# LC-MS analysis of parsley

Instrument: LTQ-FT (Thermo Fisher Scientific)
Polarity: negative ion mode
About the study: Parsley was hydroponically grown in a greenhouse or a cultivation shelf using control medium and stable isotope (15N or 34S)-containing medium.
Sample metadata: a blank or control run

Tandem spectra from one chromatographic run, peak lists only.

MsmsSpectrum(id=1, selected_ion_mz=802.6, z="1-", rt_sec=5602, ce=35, Mz=[395.6,472.0,552.8,629.4,718.4,742.6,743.7,747.3,756.6,757.6,784.8,785.6,787.0,794.7], y=[2,2,6,3,2,27,100,2,7,5,5,7,5,4])

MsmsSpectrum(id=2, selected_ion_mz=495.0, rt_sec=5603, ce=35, Mz=[431.2,448.6,456.4,458.3,476.5,477.5], y=[100,3,4,4,6,5])

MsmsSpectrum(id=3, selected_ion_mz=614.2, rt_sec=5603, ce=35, Mz=[457.3,475.4,493.3,541.6,548.2,550.4,553.5,568.0,570.4,572.4,575.3,595.7,598.9,605.0], y=[13,15,29,11,20,25,16,40,61,22,12,100,20,15])

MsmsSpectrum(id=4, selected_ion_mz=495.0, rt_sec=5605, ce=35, Mz=[431.0,448.3,451.5,456.3,476.7,477.5,494.8], y=[100,4,2,4,8,5,5])

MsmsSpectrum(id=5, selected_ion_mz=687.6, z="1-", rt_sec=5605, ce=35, Mz=[367.0,435.1,447.4,532.5,581.0,615.6,642.7,670.0,670.7,671.5], y=[3,2,5,5,7,4,100,3,7,4])

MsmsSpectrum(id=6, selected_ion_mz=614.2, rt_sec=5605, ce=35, Mz=[412.5,489.6,520.5,542.2,546.5,567.7,585.9,593.4,595.5,596.2,598.6,605.8,606.5,614.0], y=[34,16,19,17,29,100,23,24,99,44,31,37,77,27])

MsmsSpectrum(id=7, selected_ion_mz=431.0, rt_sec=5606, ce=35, Mz=[169.1,218.8,263.6,281.0,339.5,340.3,342.3,356.3,387.2,395.4,412.5,413.2,415.0,431.1], y=[40,11,7,26,11,14,21,7,11,12,23,100,10,10])

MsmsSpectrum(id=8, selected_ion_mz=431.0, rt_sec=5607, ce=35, Mz=[169.0,231.0,281.0,329.4,339.4,340.6,342.5,358.3,384.5,387.3,394.1,411.4,412.7,413.5], y=[42,11,49,11,9,8,14,13,10,11,9,11,100,16])

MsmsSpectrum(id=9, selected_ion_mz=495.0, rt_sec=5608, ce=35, Mz=[431.1,456.3,457.3,458.2,476.5,477.6,494.9], y=[100,2,2,2,10,5,3])

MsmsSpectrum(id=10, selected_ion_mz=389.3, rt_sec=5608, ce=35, Mz=[353.3,371.3,372.4,373.4], y=[3,100,12,13])

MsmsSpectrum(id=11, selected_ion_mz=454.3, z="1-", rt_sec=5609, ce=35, Mz=[407.6,408.3,436.1], y=[20,100,7])

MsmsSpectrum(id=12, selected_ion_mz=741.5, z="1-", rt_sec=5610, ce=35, Mz=[255.5,277.3,412.7,483.5,505.4,640.7,668.0,673.5,687.4,697.8,723.5,732.7,741.1], y=[3,18,2,5,100,3,4,3,2,2,10,7,4])

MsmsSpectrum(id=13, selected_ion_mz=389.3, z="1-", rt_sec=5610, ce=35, Mz=[343.2,371.4,372.4,373.4], y=[2,100,13,12])

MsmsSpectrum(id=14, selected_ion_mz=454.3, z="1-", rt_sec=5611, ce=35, Mz=[407.6,408.4,436.0], y=[22,100,9])

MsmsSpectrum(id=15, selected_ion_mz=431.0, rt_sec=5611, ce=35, Mz=[168.9,231.1,281.2,323.5,335.3,339.0,339.6,342.2,367.3,370.5,384.1,385.3,412.9,415.0], y=[25,13,51,11,11,13,18,17,10,9,17,11,100,19])

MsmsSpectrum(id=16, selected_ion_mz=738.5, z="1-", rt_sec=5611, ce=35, Mz=[279.4,412.9,458.2,489.0,620.4,632.7,671.0,672.9,674.2,675.5,692.2,720.5,721.4,738.5], y=[100,6,4,5,9,9,4,8,5,5,16,28,7,5])

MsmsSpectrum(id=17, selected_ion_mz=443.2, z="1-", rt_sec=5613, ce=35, Mz=[293.1,321.4,323.3,324.3,335.4,337.4,353.3,355.4,387.4,388.4,397.1,398.5,424.8,425.5], y=[37,22,15,18,28,14,62,42,100,22,17,20,44,65])

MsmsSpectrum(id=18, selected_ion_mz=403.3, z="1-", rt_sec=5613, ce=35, Mz=[195.0,247.2,255.1,279.0,309.2,317.1,320.8,339.3,357.1,359.1,367.3,385.2,386.0,387.5], y=[5,11,11,7,7,6,8,28,16,15,15,100,11,97])

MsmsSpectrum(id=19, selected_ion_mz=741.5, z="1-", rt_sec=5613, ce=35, Mz=[255.3,277.3,483.3,505.5,614.5,653.6,723.0,741.8], y=[4,4,9,100,3,4,16,3])

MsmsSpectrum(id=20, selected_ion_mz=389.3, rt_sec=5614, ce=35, Mz=[343.0,371.3,372.4,373.4], y=[2,100,13,14])

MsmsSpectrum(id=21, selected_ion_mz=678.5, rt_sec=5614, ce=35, Mz=[432.1,525.9,555.3,580.3,602.3,631.9,632.6,642.4,657.8,660.3,661.1,669.3,670.3,678.3], y=[10,8,8,6,22,31,50,27,9,100,52,18,33,6])

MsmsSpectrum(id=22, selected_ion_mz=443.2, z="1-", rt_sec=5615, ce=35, Mz=[271.0,293.2,337.3,341.6,353.4,371.0,387.4,388.5,389.6,399.4,407.4,424.5,425.4,427.6], y=[19,16,31,18,68,40,97,20,61,50,40,26,100,15])

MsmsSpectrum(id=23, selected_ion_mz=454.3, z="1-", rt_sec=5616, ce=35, Mz=[407.5,408.4,436.1], y=[15,100,6])

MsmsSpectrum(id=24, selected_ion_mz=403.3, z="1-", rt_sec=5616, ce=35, Mz=[150.7,186.0,213.2,289.1,290.1,291.2,339.4,340.3,357.1,361.2,371.1,385.2,386.1,387.6], y=[4,5,6,6,6,5,34,4,6,3,4,100,11,38])

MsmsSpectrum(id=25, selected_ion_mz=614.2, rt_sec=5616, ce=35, Mz=[340.1,402.7,471.4,483.4,557.0,562.8,568.6,569.5,578.6,585.9,596.1,597.0,604.9,613.9], y=[34,40,14,15,17,17,59,16,22,15,100,16,31,34])

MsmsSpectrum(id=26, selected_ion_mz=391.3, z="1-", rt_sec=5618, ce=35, Mz=[251.3,311.2,327.4,337.2,345.2,355.1,371.3,373.2,375.4,391.0], y=[3,3,18,9,100,3,4,69,2,2])

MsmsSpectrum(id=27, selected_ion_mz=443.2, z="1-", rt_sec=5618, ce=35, Mz=[253.4,259.2,277.4,293.1,337.4,339.1,353.4,355.4,387.4,388.4,389.4,399.5,407.3,425.2], y=[7,7,12,20,7,6,24,6,100,16,21,9,23,42])

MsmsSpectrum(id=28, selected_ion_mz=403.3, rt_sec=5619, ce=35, Mz=[153.1,257.2,287.4,303.2,339.5,340.3,357.2,359.5,361.3,367.2,383.3,385.3,386.2,387.4], y=[5,5,4,3,23,7,28,8,7,13,7,100,9,47])

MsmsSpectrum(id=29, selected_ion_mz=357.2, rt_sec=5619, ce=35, Mz=[171.2,201.0,229.3,245.2,257.3,271.3,285.1,297.3,299.3,315.2,321.4,323.4,339.3,341.4], y=[5,3,5,3,5,6,5,6,5,3,4,6,100,20])

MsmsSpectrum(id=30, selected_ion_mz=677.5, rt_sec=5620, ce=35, Mz=[286.0,387.2,409.3,497.7,541.9,593.0,597.5,605.2,631.2,632.2,639.5,641.4,659.0,659.9], y=[29,30,37,47,35,57,28,42,40,31,48,65,85,100])

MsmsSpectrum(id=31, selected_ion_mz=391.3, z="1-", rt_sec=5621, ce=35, Mz=[243.5,277.1,317.3,327.4,337.3,345.3,347.3,354.6,355.2,357.3,372.4,373.3,374.3,375.2], y=[2,2,3,18,8,100,4,3,2,3,6,43,6,8])

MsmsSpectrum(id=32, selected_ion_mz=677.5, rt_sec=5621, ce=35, Mz=[318.9,365.0,411.2,471.5,581.4,605.7,613.0,619.9,631.1,636.3,641.2,659.2,660.3,677.5], y=[14,14,10,13,18,72,38,19,83,33,17,92,19,100])

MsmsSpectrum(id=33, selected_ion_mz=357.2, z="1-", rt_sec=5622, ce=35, Mz=[213.2,215.2,229.1,243.3,257.1,271.2,285.3,299.5,301.3,311.1,315.3,323.3,339.3,341.3], y=[4,4,4,3,3,6,15,5,3,3,4,9,100,17])

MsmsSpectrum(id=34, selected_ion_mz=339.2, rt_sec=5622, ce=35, Mz=[170.2,183.2,184.3,206.1,268.2,271.3,276.9,285.1,295.3,309.1,311.3,321.2,321.9,323.3], y=[3,16,4,2,3,29,3,7,22,2,6,100,13,11])

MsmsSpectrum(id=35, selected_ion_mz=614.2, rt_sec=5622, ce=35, Mz=[339.2,345.9,396.2,406.8,424.6,437.4,545.5,562.9,568.1,569.4,570.1,570.8,596.4,614.3], y=[11,19,29,15,10,17,26,22,100,17,21,17,71,36])

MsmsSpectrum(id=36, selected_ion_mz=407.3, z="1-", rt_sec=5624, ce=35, Mz=[329.3,343.4,389.4], y=[4,10,100])

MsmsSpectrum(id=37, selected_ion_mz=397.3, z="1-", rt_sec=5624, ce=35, Mz=[309.5,311.5,325.4,339.9,343.4,351.3,353.0,353.6,354.3,358.0,359.2,361.6,379.0,380.1], y=[7,6,44,15,100,7,23,13,17,11,14,19,90,36])

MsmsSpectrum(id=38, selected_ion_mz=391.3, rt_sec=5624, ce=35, Mz=[327.3,337.2,345.2,347.3,363.7,373.3,374.4,375.5], y=[14,7,100,4,2,41,6,3])

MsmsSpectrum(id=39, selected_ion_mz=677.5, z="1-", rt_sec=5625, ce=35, Mz=[455.2,537.3,582.3,593.0,606.9,608.7,631.3,638.5,641.2,650.9,659.0,659.6,660.3,668.1], y=[25,36,47,33,31,23,58,23,56,24,100,33,61,23])

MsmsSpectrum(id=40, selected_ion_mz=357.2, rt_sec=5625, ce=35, Mz=[185.2,187.1,215.2,229.3,255.2,257.2,259.2,295.1,299.3,301.3,311.2,323.3,339.2,341.3], y=[5,4,3,5,3,3,3,3,6,3,3,9,100,21])

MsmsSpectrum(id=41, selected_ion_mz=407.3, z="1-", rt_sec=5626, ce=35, Mz=[329.4,343.4,389.4], y=[3,11,100])

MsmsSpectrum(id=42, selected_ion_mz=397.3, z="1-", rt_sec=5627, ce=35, Mz=[309.3,325.3,327.3,329.4,335.5,343.4,351.4,353.3,354.1,355.1,369.5,377.1,379.1,380.0], y=[6,19,16,9,7,71,8,12,6,6,8,6,100,66])

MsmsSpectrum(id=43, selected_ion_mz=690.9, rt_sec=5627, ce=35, Mz=[279.9,582.1,601.5,627.1,631.3,644.7,646.5,650.5,673.0,674.8,675.4,681.7,682.5,690.9], y=[8,13,9,10,13,100,44,9,34,17,10,20,11,42])

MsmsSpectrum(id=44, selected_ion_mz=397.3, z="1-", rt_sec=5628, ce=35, Mz=[251.2,253.4,303.8,311.3,343.4,345.2,353.2,354.6,355.3,363.2,363.9,371.5,381.5,382.1], y=[4,4,5,9,15,8,11,5,43,14,24,4,43,100])

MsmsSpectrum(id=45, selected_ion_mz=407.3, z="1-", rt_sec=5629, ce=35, Mz=[329.4,343.4,389.4], y=[3,8,100])

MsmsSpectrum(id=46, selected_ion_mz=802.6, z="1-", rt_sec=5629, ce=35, Mz=[742.6,755.5,756.7,766.6,784.7], y=[100,3,3,2,2])

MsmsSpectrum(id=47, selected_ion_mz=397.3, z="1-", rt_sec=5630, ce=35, Mz=[131.0,325.5,329.2,333.5,335.3,343.3,351.2,353.1,355.3,361.5,379.0,380.0,393.1,397.2], y=[13,51,8,10,13,65,10,11,5,15,100,51,6,7])

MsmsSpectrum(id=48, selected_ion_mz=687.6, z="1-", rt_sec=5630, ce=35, Mz=[433.4,641.8,669.1,670.1,671.3,687.8], y=[7,100,5,4,3,2])

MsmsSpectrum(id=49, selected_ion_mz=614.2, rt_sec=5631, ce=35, Mz=[283.9,369.6,486.6,521.8,534.2,541.3,568.1,569.5,570.9,591.5,595.5,596.7,600.6,613.8], y=[34,30,12,12,34,17,69,13,46,100,34,66,20,34])

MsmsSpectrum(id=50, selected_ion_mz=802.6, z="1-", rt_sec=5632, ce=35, Mz=[669.6,679.7,742.6,756.0,766.6,773.4,784.6,787.3,793.1,802.5], y=[3,3,100,4,2,2,8,3,2,10])

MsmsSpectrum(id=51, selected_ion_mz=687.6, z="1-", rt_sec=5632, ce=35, Mz=[327.3,432.9,559.3,634.3,641.6,642.3,643.3,668.9,670.6,671.7,672.5,679.2,687.7], y=[4,4,3,2,100,2,3,4,3,3,3,6,4])

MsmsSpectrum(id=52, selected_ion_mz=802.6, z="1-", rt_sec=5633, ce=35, Mz=[280.4,471.4,483.3,629.0,675.3,742.4,743.5,757.1,757.8,767.1,767.8,775.8,785.8,794.1], y=[3,2,3,3,2,26,100,6,4,4,3,6,9,8])

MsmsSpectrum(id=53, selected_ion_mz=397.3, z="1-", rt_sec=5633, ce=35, Mz=[212.9,293.4,311.3,311.9,325.4,327.2,343.3,345.1,353.4,355.3,363.7,381.8], y=[3,8,2,3,2,2,7,9,7,19,23,100])

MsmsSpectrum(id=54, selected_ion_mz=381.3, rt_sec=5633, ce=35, Mz=[118.8,169.0,195.1,265.2,266.9,313.5,335.1,337.3,345.7,353.2,362.1,363.2,364.0,381.0], y=[14,8,8,8,15,12,7,63,7,10,9,100,64,8])

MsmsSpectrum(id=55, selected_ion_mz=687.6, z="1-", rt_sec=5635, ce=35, Mz=[433.1,641.7,666.7,673.5,679.1], y=[5,100,2,3,4])

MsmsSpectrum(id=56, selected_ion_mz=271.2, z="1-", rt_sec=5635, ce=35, Mz=[185.3,201.0,213.1,225.1,226.4,227.1,228.5,235.1,253.2,255.1], y=[3,2,4,74,2,17,4,9,100,7])

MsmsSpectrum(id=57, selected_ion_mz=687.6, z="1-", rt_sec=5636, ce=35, Mz=[254.4,255.4,339.5,581.1,624.2,625.6,642.2,642.9,665.9,670.2,671.1,672.3,678.9,682.2], y=[5,4,3,28,6,3,54,100,5,24,15,6,18,4])

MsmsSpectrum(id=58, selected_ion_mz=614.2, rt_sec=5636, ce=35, Mz=[251.2,305.2,317.7,388.5,395.5,489.6,550.0,567.1,568.1,569.4,570.3,595.1,596.2,597.4], y=[22,27,20,29,28,38,24,75,100,25,25,24,29,52])

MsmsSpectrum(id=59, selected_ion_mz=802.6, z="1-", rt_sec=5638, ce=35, Mz=[280.3,418.1,510.0,552.0,735.5,742.6,743.5,749.2,750.0,757.6,783.4,784.2,785.2,786.1], y=[5,4,4,6,16,100,91,6,5,21,9,10,14,4])

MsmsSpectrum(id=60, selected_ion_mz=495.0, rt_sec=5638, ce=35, Mz=[431.0,448.7,456.2,458.5,476.5,477.5,495.0], y=[100,3,5,5,14,10,2])
